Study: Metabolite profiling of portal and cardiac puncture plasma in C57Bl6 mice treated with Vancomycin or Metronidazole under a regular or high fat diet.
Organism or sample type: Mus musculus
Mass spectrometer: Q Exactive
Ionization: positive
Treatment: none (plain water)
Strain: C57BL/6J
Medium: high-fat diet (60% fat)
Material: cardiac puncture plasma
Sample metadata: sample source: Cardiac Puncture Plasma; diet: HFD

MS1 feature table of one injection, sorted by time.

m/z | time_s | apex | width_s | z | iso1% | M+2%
367.268 | 390 | 2.2e5 | 5 | - | - | -
449.282 | 390 | 2.7e6 | 6 | 1 | 23 | -
373.123 | 390 | 2.5e5 | 3 | - | - | -
254.196 | 390 | 2.4e5 | 4 | - | - | -
409.288 | 391 | 2.6e6 | 6 | - | - | -
135.101 | 391 | 2.5e5 | 5 | - | - | -
193.149 | 391 | 2.0e5 | 3 | - | - | -
272.206 | 391 | 1.1e6 | 5 | - | - | -
214.154 | 391 | 8.1e5 | 5 | - | - | -
156.101 | 391 | 7.2e5 | 6 | 1 | 7 | -
100.111 | 391 | 6.2e5 | 3 | - | - | -
106.823 | 391 | 4.5e5 | 6 | - | - | -
162.075 | 391 | 2.1e5 | 2 | - | - | -
158.026 | 392 | 8.7e5 | 20 | - | - | -
128.106 | 392 | 5.7e5 | 6 | - | - | -
86.096 | 392 | 1.8e5 | 3 | - | - | -
101.070 | 392 | 6.5e5 | 18 | - | - | -
146.153 | 392 | 3.7e5 | 3 | - | - | -
218.047 | 392 | 2.0e5 | 3 | - | - | -
395.186 | 392 | 1.8e5 | 4 | - | - | -
173.077 | 392 | 2.2e5 | 3 | - | - | -
102.127 | 392 | 1.4e6 | 8 | 1 | 9 | -
396.179 | 392 | 3.9e5 | 5 | 1 | 27 | -
100.075 | 392 | 2.0e5 | 5 | - | - | -
399.305 | 393 | 1.2e6 | 3 | 1 | 23 | -
394.182 | 393 | 1.1e6 | 5 | - | - | -
171.185 | 393 | 3.9e5 | 16 | - | - | -
140.999 | 393 | 3.4e5 | 1 | - | - | -
136.047 | 393 | 1.9e6 | 1 | - | - | -
90.976 | 393 | 3.9e5 | 7 | - | - | -
200.073 | 393 | 6.5e5 | 3 | 1 | 13 | -
357.345 | 394 | 4.7e5 | 3 | 1 | 20 | -
204.058 | 394 | 2.1e5 | 2 | - | - | -
143.153 | 394 | 2.0e5 | 5 | - | - | -
201.068 | 394 | 5.3e5 | 3 | - | - | -
282.227 | 394 | 1.7e5 | 3 | - | - | -
467.292 | 394 | 1.7e5 | 4 | - | - | -
115.063 | 394 | 5.7e5 | 3 | - | - | -
289.045 | 394 | 4.9e5 | 3 | 1 | 6 | 42
160.132 | 394 | 4.8e5 | 3 | 1 | 11 | -
86.071 | 394 | 3.2e5 | 3 | - | - | -
158.153 | 394 | 2.9e5 | 3 | - | - | -
141.000 | 394 | 2.4e5 | 8 | - | - | -
790.566 | 394 | 2.4e6 | 3 | 1 | 48 | -
520.330 | 394 | 7.2e5 | 3 | 1 | 23 | 5
115.069 | 395 | 2.2e6 | 1 | 1 | 2 | -
227.124 | 395 | 2.2e6 | 2 | 1 | 8 | -
456.402 | 395 | 2.2e5 | 2 | 1 | 28 | -
249.105 | 395 | 4.1e5 | 3 | - | - | -
467.241 | 395 | 3.5e5 | 3 | 1 | 31 | -
376.164 | 395 | 6.7e5 | 4 | 1 | 19 | -
489.222 | 395 | 6.6e5 | 3 | - | - | -
790.603 | 395 | 5.6e5 | 3 | 1 | 48 | 8
115.069 | 396 | 1.6e6 | 2 | 1 | 3 | -
604.350 | 396 | 6.6e5 | 4 | 1 | 29 | 11
280.073 | 396 | 1.9e5 | 3 | - | - | -
411.305 | 396 | 2.2e5 | 2 | 1 | 27 | -
766.568 | 396 | 2.5e6 | 3 | 1 | 45 | -
173.070 | 396 | 1.2e6 | 3 | 1 | 11 | -
415.300 | 396 | 5.8e5 | 3 | 1 | 24 | -
89.617 | 397 | 2.3e5 | 3 | - | - | -
427.386 | 397 | 2.1e5 | 3 | - | - | -
86.949 | 398 | 1.3e6 | 2 | - | - | -
794.598 | 398 | 2.3e6 | 5 | 1 | 52 | -
794.560 | 398 | 3.2e5 | 4 | - | - | -
796.576 | 399 | 2.6e6 | 4 | 1 | 47 | -
792.582 | 399 | 1.1e6 | 3 | 1 | 49 | -
796.612 | 399 | 9.9e5 | 4 | - | - | -
87.171 | 399 | 3.0e5 | 1 | - | - | -
146.092 | 399 | 1.8e5 | 4 | - | - | -
206.093 | 399 | 1.7e5 | 2 | - | - | -
227.078 | 399 | 2.1e5 | 2 | - | - | -
249.059 | 399 | 1.8e5 | 3 | - | - | -
159.091 | 399 | 5.5e5 | 3 | 1 | 13 | -
87.173 | 399 | 4.3e5 | 1 | - | - | -
146.059 | 399 | 2.4e5 | 3 | - | - | -
87.172 | 400 | 4.2e5 | 3 | - | - | -
87.396 | 400 | 5.4e5 | 1 | - | - | -
797.616 | 400 | 4.8e5 | 5 | 1 | 19 | -
195.639 | 400 | 4.5e5 | 3 | - | - | -
778.531 | 400 | 4.3e5 | 3 | - | - | -
792.545 | 400 | 2.3e5 | 3 | 1 | 70 | -
195.889 | 400 | 1.8e5 | 3 | - | - | -
87.060 | 400 | 2.2e6 | 2 | - | - | -
87.061 | 400 | 2.8e6 | 2 | - | - | -
428.371 | 400 | 6.8e5 | 3 | 1 | 34 | -
234.068 | 401 | 1.4e6 | 3 | 1 | 12 | -
768.547 | 401 | 5.6e5 | 2 | 1 | 67 | -
301.119 | 401 | 3.8e5 | 3 | - | - | -
779.534 | 401 | 1.7e5 | 3 | - | - | -
426.355 | 401 | 1.3e6 | 3 | 1 | 28 | -
798.589 | 401 | 6.2e5 | 4 | 1 | 42 | -
196.142 | 401 | 2.0e5 | 2 | - | - | -
329.314 | 401 | 1.9e5 | 3 | - | - | -
742.569 | 401 | 5.8e5 | 3 | 1 | 50 | -
755.534 | 401 | 3.3e5 | 1 | - | - | -
771.598 | 401 | 2.2e5 | 4 | - | - | -
87.174 | 402 | 2.2e6 | 3 | - | - | -
87.172 | 402 | 1.3e6 | 3 | - | - | -
787.693 | 402 | 2.9e5 | 3 | - | - | -
87.619 | 402 | 6.0e5 | 3 | - | - | -
196.897 | 402 | 2.7e5 | 3 | - | - | -
362.295 | 402 | 1.7e5 | 2 | - | - | -
196.646 | 402 | 6.9e5 | 3 | - | - | -
86.950 | 403 | 1.2e6 | 2 | - | - | -
770.561 | 403 | 8.5e5 | 4 | 1 | 54 | -
754.531 | 403 | 5.3e5 | 4 | - | - | -
117.065 | 403 | 2.9e5 | 2 | - | - | -
87.733 | 403 | 2.5e5 | 2 | - | - | -
84.282 | 403 | 2.5e6 | 2 | - | - | -
84.393 | 403 | 1.0e6 | 1 | - | - | -
87.622 | 403 | 5.5e5 | 4 | - | - | -
209.091 | 403 | 2.8e5 | 3 | - | - | -
160.156 | 404 | 1.7e5 | 4 | - | - | -
84.059 | 404 | 2.6e5 | 5 | - | - | -
773.581 | 404 | 2.1e6 | 4 | 1 | 51 | 24
84.507 | 404 | 1.8e6 | 2 | - | - | -
424.339 | 404 | 4.0e5 | 3 | 1 | 16 | -
759.657 | 405 | 3.3e5 | 5 | - | - | -
84.730 | 405 | 1.8e5 | 5 | - | - | -
189.889 | 405 | 3.1e5 | 5 | - | - | -
189.639 | 405 | 7.9e5 | 5 | - | - | -
184.072 | 406 | 1.4e6 | 13 | - | - | -
425.284 | 406 | 2.1e5 | 3 | - | - | -
84.507 | 406 | 2.1e6 | 3 | - | - | -
84.619 | 406 | 1.0e6 | 5 | - | - | -
160.157 | 406 | 2.0e5 | 2 | - | - | -
84.617 | 406 | 4.8e5 | 5 | - | - | -
400.339 | 407 | 1.5e6 | 3 | 1 | 28 | -
746.562 | 407 | 1.5e6 | 3 | 1 | 46 | -
781.045 | 407 | 2.1e5 | 3 | - | - | -
769.552 | 407 | 3.3e5 | 2 | 2 | 78 | -
744.547 | 407 | 1.7e6 | 3 | 1 | 47 | -
744.584 | 407 | 1.7e6 | 3 | 1 | 54 | -
81.393 | 407 | 3.0e5 | 3 | - | - | -
774.629 | 407 | 2.7e5 | 5 | - | - | -
748.576 | 407 | 7.8e5 | 3 | 1 | 51 | -
782.053 | 407 | 1.7e5 | 3 | - | - | -
81.616 | 408 | 1.0e6 | 1 | - | - | -
718.568 | 408 | 7.2e5 | 3 | - | - | -
398.324 | 408 | 4.9e5 | 3 | 1 | 25 | -
564.355 | 408 | 4.8e5 | 3 | - | - | -
206.091 | 408 | 5.1e5 | 2 | - | - | -
81.728 | 408 | 4.7e5 | 3 | - | - | -
774.556 | 408 | 4.3e5 | 3 | 1 | 50 | -
84.731 | 408 | 2.8e5 | 3 | - | - | -
81.727 | 408 | 2.7e5 | 3 | - | - | -
776.607 | 408 | 2.2e5 | 3 | 1 | 63 | -
81.617 | 408 | 1.2e6 | 2 | - | - | -
84.507 | 408 | 1.1e6 | 2 | - | - | -
140.999 | 408 | 3.7e5 | 20 | - | - | -
81.615 | 408 | 7.5e5 | 3 | - | - | -
720.547 | 408 | 7.0e5 | 3 | 1 | 45 | 7
719.572 | 408 | 3.4e5 | 2 | - | - | -
234.097 | 408 | 3.1e5 | 3 | - | - | -
228.073 | 408 | 2.6e5 | 3 | - | - | -
704.516 | 408 | 2.5e5 | 3 | 1 | 44 | -
232.081 | 408 | 2.5e5 | 3 | - | - | -
798.556 | 408 | 1.8e5 | 2 | - | - | -
174.135 | 409 | 2.7e6 | 1 | - | - | -
102.127 | 409 | 1.6e6 | 2 | - | - | -
648.375 | 409 | 1.1e6 | 4 | 1 | 30 | -
791.626 | 409 | 5.1e5 | 5 | - | - | -
369.283 | 409 | 2.7e5 | 3 | - | - | -
768.543 | 409 | 2.1e5 | 3 | 2 | 91 | -
720.583 | 409 | 1.9e6 | 4 | 1 | 44 | 10
84.395 | 409 | 1.2e6 | 2 | - | - | -
128.130 | 409 | 5.9e5 | 1 | - | - | -
88.075 | 409 | 3.6e5 | 3 | - | - | -
706.532 | 409 | 2.3e6 | 4 | 1 | 50 | 10
301.283 | 409 | 1.2e6 | 4 | 1 | 19 | -
653.330 | 409 | 1.7e5 | 4 | - | - | -
347.140 | 410 | 6.0e5 | 3 | 1 | 21 | -
118.064 | 410 | 2.4e5 | 4 | - | - | -
126.021 | 410 | 2.0e5 | 4 | - | - | -
102.127 | 410 | 1.8e6 | 1 | - | - | -
193.096 | 410 | 5.8e5 | 3 | 1 | 16 | -
371.324 | 410 | 5.2e5 | 3 | 1 | 29 | -
252.180 | 410 | 2.8e5 | 2 | - | - | -
114.066 | 410 | 2.5e5 | 9 | - | - | -
396.308 | 410 | 2.0e5 | 2 | - | - | -
191.080 | 410 | 6.3e5 | 4 | 1 | 16 | -
272.206 | 410 | 5.9e5 | 3 | 1 | 17 | -
393.306 | 410 | 2.6e5 | 3 | - | - | -
250.178 | 410 | 1.9e5 | 3 | - | - | -
176.070 | 410 | 1.9e5 | 4 | - | - | -
144.981 | 411 | 7.9e5 | 5 | - | - | -
146.979 | 411 | 5.0e5 | 4 | - | - | -
243.072 | 411 | 2.0e5 | 2 | - | - | -
369.121 | 411 | 1.9e5 | 3 | - | - | -
210.049 | 411 | 2.3e6 | 3 | 1 | 10 | -
149.059 | 411 | 8.3e5 | 3 | 1 | 8 | -
131.048 | 411 | 5.7e5 | 4 | 1 | 16 | -
167.083 | 411 | 4.2e5 | 3 | - | - | -
190.085 | 411 | 3.7e5 | 3 | 1 | 6 | -
427.300 | 411 | 3.6e5 | 12 | 1 | 30 | -
151.096 | 411 | 3.1e5 | 33 | - | - | -
213.062 | 411 | 3.1e5 | 4 | - | - | -
103.054 | 411 | 2.3e5 | 2 | - | - | -
207.112 | 411 | 2.1e5 | 3 | - | - | -
